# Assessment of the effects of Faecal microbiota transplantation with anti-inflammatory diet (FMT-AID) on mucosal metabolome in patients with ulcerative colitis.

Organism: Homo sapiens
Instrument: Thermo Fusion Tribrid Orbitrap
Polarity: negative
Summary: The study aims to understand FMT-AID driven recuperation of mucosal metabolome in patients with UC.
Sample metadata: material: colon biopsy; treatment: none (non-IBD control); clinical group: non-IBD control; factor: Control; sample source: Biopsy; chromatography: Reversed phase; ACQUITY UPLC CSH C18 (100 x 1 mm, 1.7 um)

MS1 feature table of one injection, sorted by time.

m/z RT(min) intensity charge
117.0001 0.80 1.6e5 -
290.0999 0.80 6.0e4 -
166.9730 0.83 2.9e5 -
249.0406 0.83 2.7e5 -
164.9571 0.83 2.6e5 -
285.0195 0.83 2.2e5 -
161.0627 0.83 2.0e5 -
221.9845 0.83 1.8e5 -
274.1050 0.83 1.4e5 -
217.0164 0.83 1.4e5 -
571.1298 0.83 1.2e5 -
165.9766 0.83 1.2e5 -
318.0601 0.83 1.2e5 -
266.0052 0.83 1.0e5 -
122.9660 0.83 8.3e4 -
229.0467 0.83 7.8e4 -
85.0294 0.83 6.5e4 -
207.0682 0.83 4.9e4 -
284.0228 0.83 4.7e4 -
130.0511 0.83 4.3e4 -
699.1176 0.86 2.7e5 -
87.0086 0.86 2.5e5 -
280.0362 0.86 2.4e5 -
105.0192 0.86 2.0e5 -
256.0598 0.86 2.0e5 -
541.1191 0.86 1.9e5 -
703.1724 0.86 1.8e5 -
193.0356 0.86 1.6e5 -
224.9980 0.86 1.4e5 -
733.1834 0.86 1.3e5 -
111.0088 0.86 1.2e5 -
99.0087 0.86 1.1e5 -
255.0088 0.86 1.0e5 -
159.9392 0.86 8.9e4 -
191.0562 0.86 7.6e4 -
139.9802 0.86 7.6e4 -
533.1374 0.86 7.5e4 -
134.0472 0.86 6.2e4 -
324.0168 0.86 6.1e4 -
312.0262 0.86 5.8e4 -
334.0960 0.86 5.4e4 -
160.0664 0.86 5.0e4 -
384.0382 0.86 5.0e4 -
103.0037 0.86 3.2e4 -
273.0387 0.89 2.7e5 -
379.0835 0.89 2.3e5 -
420.0226 0.89 2.2e5 -
258.0390 0.89 1.7e5 -
537.0641 0.89 1.7e5 -
496.0405 0.89 1.4e5 -
163.0248 0.89 1.3e5 -
134.8661 0.89 1.1e5 -
232.9027 0.89 8.3e4 -
220.9432 0.89 5.7e4 -
145.0143 0.89 4.8e4 -
452.0519 0.89 3.5e4 -
467.0818 0.92 2.0e5 -
303.0495 0.92 1.7e5 -
304.9647 0.92 1.5e5 -
304.0346 0.92 1.0e5 -
459.1004 0.92 8.8e4 -
334.9755 0.92 7.3e4 -
521.9713 0.92 6.8e4 -
170.9022 0.92 4.7e4 -
401.0582 0.94 1.8e5 -
500.1270 0.94 1.7e5 -
98.9738 0.94 1.5e5 -
497.0927 0.94 1.2e5 -
223.8490 0.94 1.0e5 -
221.8520 0.94 9.9e4 -
527.1032 0.94 8.5e4 -
398.8872 0.94 7.4e4 -
116.0717 0.94 7.3e4 -
330.8801 0.94 7.2e4 -
406.0681 0.94 4.8e4 -
402.9420 0.94 4.6e4 -
496.8643 0.94 4.6e4 -
361.8411 0.94 4.5e4 -
576.1799 0.94 4.4e4 -
477.1110 0.94 4.1e4 -
291.0379 0.94 4.0e4 -
434.8656 0.94 3.1e4 -
335.9664 0.94 3.1e4 -
437.0073 0.94 2.5e4 -
568.1301 0.97 2.7e5 1
421.0400 0.97 2.4e5 1
326.0656 0.97 1.8e5 -
378.9822 0.97 1.7e5 -
451.0506 0.97 1.5e5 -
419.0690 0.97 1.1e5 -
383.0477 0.97 8.9e4 -
518.1377 0.97 7.7e4 -
463.0273 0.97 7.1e4 -
229.0185 0.97 5.8e4 -
328.0627 0.97 5.8e4 -
386.9746 0.97 4.7e4 -
336.8882 0.97 4.3e4 -
361.0186 0.97 4.2e4 -
291.0128 0.97 3.8e4 -
402.0118 0.97 3.7e4 -
379.0292 0.97 3.6e4 -
432.9524 0.97 3.5e4 -
609.1563 0.97 3.0e4 -
274.8878 0.97 2.6e4 -
439.0505 1.00 2.3e5 -
290.0888 1.00 2.3e5 -
198.9180 1.00 1.7e5 -
231.0162 1.00 1.4e5 -
284.8433 1.00 1.1e5 -
428.0587 1.00 7.3e4 -
273.0023 1.00 6.7e4 -
194.9417 1.00 6.2e4 -
229.0047 1.00 5.1e4 -
390.0817 1.00 5.1e4 -
617.2061 1.00 4.7e4 -
427.0545 1.00 4.7e4 -
359.8438 1.00 4.6e4 -
636.0970 1.00 4.4e4 -
399.0299 1.00 4.2e4 -
478.0981 1.00 3.9e4 -
427.0504 1.00 3.9e4 -
428.8573 1.00 3.7e4 -
176.9315 1.00 3.5e4 -
342.0716 1.00 3.4e4 -
261.0091 1.00 3.2e4 -
389.8546 1.00 3.1e4 -
438.9823 1.00 3.0e4 -
538.1193 1.03 2.9e5 1
469.0610 1.03 1.6e5 -
134.8649 1.03 1.6e5 -
421.0668 1.03 1.3e5 -
602.0311 1.03 9.3e4 -
198.9959 1.03 9.1e4 -
194.9382 1.03 8.6e4 -
243.0626 1.03 8.4e4 -
490.0979 1.03 6.0e4 -
229.0054 1.03 5.7e4 -
325.0419 1.03 5.2e4 -
526.0359 1.03 3.9e4 -
609.0023 1.03 3.7e4 -
386.8754 1.03 3.6e4 -
382.8202 1.03 3.4e4 -
624.0136 1.03 3.2e4 -
163.0613 1.03 2.7e4 -
476.0869 1.06 2.2e5 -
159.0299 1.06 1.9e5 -
377.0492 1.06 1.8e5 -
395.0649 1.06 1.6e5 -
275.0180 1.06 1.4e5 -
407.0608 1.06 1.2e5 -
437.0712 1.06 1.0e5 -
373.0663 1.06 8.1e4 -
477.0426 1.06 7.4e4 -
606.0875 1.06 5.7e4 -
394.0684 1.06 4.4e4 -
245.0072 1.06 3.6e4 -
296.9885 1.06 3.2e4 -
351.0391 1.09 1.5e5 -
363.0749 1.09 1.3e5 -
318.0521 1.09 1.2e5 -
199.0064 1.09 9.5e4 -
509.1121 1.09 8.4e4 -
257.8796 1.09 8.0e4 -
138.9802 1.09 5.8e4 -
598.1407 1.09 5.3e4 -
578.1190 1.09 5.0e4 -
442.1213 1.09 5.0e4 -
350.0421 1.09 4.9e4 -
336.0167 1.09 3.6e4 -
273.8243 1.09 3.4e4 -
363.0343 1.12 2.9e5 -
416.9381 1.12 2.3e5 -
243.8136 1.12 2.1e5 -
241.8165 1.12 1.8e5 -
476.9593 1.12 1.7e5 -
496.9881 1.12 1.7e5 -
393.0448 1.12 1.7e5 -
221.8346 1.12 1.7e5 -
526.9987 1.12 1.4e5 -
381.8125 1.12 1.4e5 -
223.8316 1.12 1.1e5 -
574.9367 1.12 1.1e5 -
160.9410 1.12 1.0e5 -
274.0259 1.12 9.4e4 -
259.0308 1.12 8.8e4 -
486.0433 1.12 8.8e4 -
207.0146 1.12 8.2e4 -
252.9736 1.12 7.5e4 -
169.8336 1.12 7.2e4 -
354.0622 1.12 6.6e4 -
444.8206 1.12 6.3e4 -
245.8107 1.12 6.0e4 -
172.8448 1.12 5.9e4 -
159.0107 1.12 5.5e4 -
578.9913 1.12 5.1e4 -
238.9774 1.12 4.9e4 -
184.9856 1.12 4.9e4 -
176.9406 1.12 4.6e4 -
221.9026 1.12 3.8e4 -
350.9510 1.12 3.8e4 -
